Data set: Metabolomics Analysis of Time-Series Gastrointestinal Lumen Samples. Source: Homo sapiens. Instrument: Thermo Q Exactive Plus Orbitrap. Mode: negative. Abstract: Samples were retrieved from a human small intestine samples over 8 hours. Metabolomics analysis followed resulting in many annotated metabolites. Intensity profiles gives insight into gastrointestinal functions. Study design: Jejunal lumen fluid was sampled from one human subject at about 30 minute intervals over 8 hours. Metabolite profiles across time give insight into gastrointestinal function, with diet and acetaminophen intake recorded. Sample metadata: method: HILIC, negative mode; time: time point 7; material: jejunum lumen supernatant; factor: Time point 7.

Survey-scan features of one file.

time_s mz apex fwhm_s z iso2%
822 132.866 2.2e5 4 - -
825 92.926 4.1e5 3 - -
825 100.932 2.8e5 4 - -
825 160.841 4.4e5 2 - -
826 162.838 4.3e5 3 - -
826 102.955 3.1e5 3 - -
826 132.866 2.1e5 3 - -
827 92.926 4.3e5 2 - -
829 92.926 4.2e5 2 - -
829 162.838 3.3e5 1 - -
830 87.007 7.9e4 38 - -
830 92.926 4.3e5 1 - -
830 160.841 3.8e5 2 - -
830 162.838 3.6e5 3 - -
830 132.866 2.0e5 10 - -
830 255.821 2.0e5 52 - -
831 92.926 4.9e5 2 - -
831 102.955 3.0e5 4 - -
831 115.919 2.7e5 10 - -
832 100.932 3.8e5 7 - -
833 92.926 4.5e5 1 - -
834 89.023 3.2e5 19 - -
834 102.955 3.0e5 2 - -
834 100.932 4.0e5 2 - -
834 162.838 2.9e5 2 - -
836 92.926 4.6e5 2 - -
836 102.955 2.9e5 2 - -
836 100.932 4.3e5 2 - -
836 115.919 2.9e5 3 - -
837 102.955 2.8e5 1 - -
837 100.932 4.2e5 1 - -
837 92.926 4.8e5 1 - -
837 162.838 2.5e5 12 - -
837 257.818 1.9e5 53 - -
838 94.924 2.9e5 1 - -
838 102.955 2.6e5 1 - -
839 100.932 4.9e5 2 - -
840 132.866 1.8e5 3 - -
840 119.945 1.2e5 27 - -
841 75.007 9.2e4 24 - -
841 115.919 3.5e5 6 - -
841 102.955 2.8e5 2 - -
842 100.932 5.3e5 2 - -
842 160.841 2.3e5 12 - -
844 92.926 5.0e5 6 - -
844 115.919 3.7e5 2 - -
844 100.932 5.4e5 3 - -
845 102.955 2.6e5 2 - -
845 61.987 2.6e5 1 - -
845 112.984 6.5e5 1 - -
845 89.023 3.1e5 2 - -
846 100.932 5.8e5 2 - -
846 92.926 4.8e5 2 - -
846 115.919 3.9e5 2 - -
846 112.984 6.5e5 5 - -
846 61.987 2.8e5 1 - -
848 92.926 5.1e5 3 - -
848 115.919 4.4e5 3 - -
848 94.924 3.6e5 3 - -
848 144.922 2.1e5 21 - -
848 119.945 1.2e5 3 - -
849 100.932 6.6e5 3 - -
849 61.987 2.6e5 1 - -
850 112.984 6.2e5 2 - -
850 89.023 3.1e5 3 - -
851 102.955 2.6e5 2 - -
851 75.007 8.1e4 2 - -
851 100.932 6.6e5 2 - -
851 87.007 8.5e4 16 - -
851 92.926 5.2e5 2 - -
851 115.919 4.8e5 2 - -
852 101.932 9.1e4 7 - -
852 102.955 2.4e5 2 - -
852 94.924 3.8e5 5 - -
853 115.919 5.1e5 2 - -
853 134.893 1.4e5 20 - -
854 92.926 5.4e5 1 - -
854 89.023 3.2e5 2 - -
854 101.932 8.9e4 1 1 -
854 133.013 1.6e5 35 - -
854 102.955 2.2e5 1 - -
855 119.945 1.2e5 6 - -
856 144.922 2.6e5 7 - -
856 112.984 5.8e5 2 - -
856 115.919 5.5e5 3 - -
857 115.919 6.0e5 1 - -
857 92.926 5.3e5 2 - -
857 119.945 1.3e5 3 - -
857 112.984 5.6e5 1 - -
857 144.922 2.7e5 2 - -
858 112.984 5.5e5 1 - -
858 140.985 9.7e4 35 - -
858 112.984 5.8e5 2 - -
859 134.893 1.5e5 10 - -
859 119.945 1.2e5 5 - -
860 102.955 2.0e5 1 - -
860 133.013 1.7e5 5 - -
860 132.866 1.6e5 7 - -
860 144.922 3.3e5 3 - -
861 102.955 2.0e5 1 - -
861 89.023 3.6e5 3 - -
862 112.984 5.4e5 3 - -
863 102.955 1.9e5 3 - -
863 75.007 8.9e4 14 - -
863 112.984 5.4e5 5 - -
863 116.920 8.6e4 1 - -
864 132.866 1.4e5 2 - -
864 92.926 5.7e5 5 - -
865 132.866 1.4e5 2 - -
866 133.013 1.8e5 4 - -
866 102.955 1.7e5 3 - -
867 92.926 5.2e5 2 - -
867 133.013 1.8e5 1 - -
867 112.984 5.4e5 3 - -
867 84.008 8.7e4 3 - -
868 134.893 1.8e5 4 - -
868 89.023 3.8e5 7 - -
868 102.955 1.4e5 1 - -
868 85.003 8.5e4 3 - -
868 92.926 5.6e5 2 - -
868 96.959 1.2e5 4 - -
869 144.922 5.0e5 8 - -
870 112.984 5.3e5 2 - -
870 132.866 1.4e5 5 - -
870 98.938 8.9e4 11 - -
870 133.013 1.9e5 3 - -
873 112.984 5.1e5 4 - -
873 75.007 9.5e4 2 - -
874 144.922 5.9e5 4 - -
874 92.926 5.4e5 1 - -
874 112.984 4.7e5 1 - -
875 112.984 5.1e5 2 - -
875 85.003 8.2e4 4 - -
875 92.926 5.3e5 2 - -
875 75.007 1.0e5 5 - -
875 87.007 9.4e4 18 - -
875 144.922 6.0e5 2 - -
876 84.008 1.8e5 2 - -
876 101.932 2.6e5 15 - -
876 98.938 1.0e5 2 - -
876 85.003 8.7e4 3 - -
876 133.013 2.0e5 6 - -
877 134.893 2.7e5 10 - -
877 132.866 1.3e5 2 - -
877 92.926 5.7e5 4 - -
877 94.924 3.9e5 23 - -
877 98.938 9.7e4 1 - -
878 89.023 3.5e5 2 - -
878 133.013 2.0e5 3 - -
878 98.938 1.2e5 5 - -
878 132.866 1.2e5 2 - -
879 61.987 3.0e5 1 - -
880 112.984 4.6e5 1 - -
880 89.023 3.9e5 4 - -
880 61.987 3.0e5 1 - -
880 132.866 1.2e5 1 - -
881 92.926 5.2e5 1 - -
881 84.008 2.1e5 8 1 -
881 96.959 1.3e5 3 - -
881 133.013 1.9e5 4 - -
881 85.003 9.1e4 3 - -
882 75.007 1.0e5 2 - -
883 98.938 1.2e5 2 - -
883 102.955 1.1e5 1 - -
883 61.987 3.2e5 1 - -
883 118.923 1.1e5 4 - -
883 94.924 3.6e5 7 - -
884 112.984 4.6e5 3 - -
884 134.893 3.2e5 3 - -
884 133.013 1.9e5 1 - -
884 75.007 1.1e5 4 - -
884 102.955 1.3e5 4 - -
885 112.984 4.6e5 2 - -
885 101.932 3.3e5 4 - -
886 112.984 4.7e5 2 - -
887 98.938 1.4e5 3 - -
887 96.959 1.0e5 1 - -
887 112.984 4.6e5 2 - -
888 75.007 1.1e5 2 - -
888 87.007 9.3e4 13 - -
888 133.013 1.9e5 3 - -
888 119.945 1.2e5 21 - -
888 94.924 3.3e5 5 - -
889 112.984 4.5e5 1 - -
889 101.932 3.5e5 4 - -
891 112.984 4.5e5 2 - -
891 89.023 4.0e5 4 - -
891 102.955 1.1e5 3 - -
891 132.866 1.1e5 2 - -
892 65.013 3.0e5 2 - -
892 92.926 4.5e5 1 - -
892 61.987 3.8e5 6 - -
892 75.007 1.1e5 1 - -
892 119.945 1.1e5 2 - -
892 84.008 1.9e5 2 - -
893 101.932 3.6e5 1 - -
893 94.924 3.2e5 2 - -
893 96.959 1.5e5 6 - -
893 85.003 9.6e4 3 - -
893 61.987 3.7e5 2 - -
893 133.013 1.9e5 4 - -
894 101.932 3.5e5 1 - -
894 134.893 3.0e5 3 - -
894 75.007 1.1e5 2 - -
894 113.925 8.9e4 9 - -
894 92.926 5.1e5 2 - -
894 99.924 9.9e4 23 - -
894 85.003 9.3e4 2 - -
894 119.945 1.2e5 3 - -
894 112.984 4.6e5 3 - -
894 102.955 1.1e5 5 - -
895 132.866 1.2e5 3 - -
896 113.925 8.6e4 3 - -
896 75.007 1.1e5 3 - -
896 89.023 3.9e5 3 - -
896 101.932 3.6e5 3 - -
897 61.987 4.3e5 5 - -
897 75.007 1.1e5 2 - -
897 112.984 4.6e5 1 - -
897 116.919 2.2e5 23 - -
898 89.023 3.9e5 2 - -
898 101.932 3.7e5 2 - -
898 98.938 1.6e5 12 - -
899 112.984 4.5e5 1 - -
899 101.932 3.7e5 1 - -
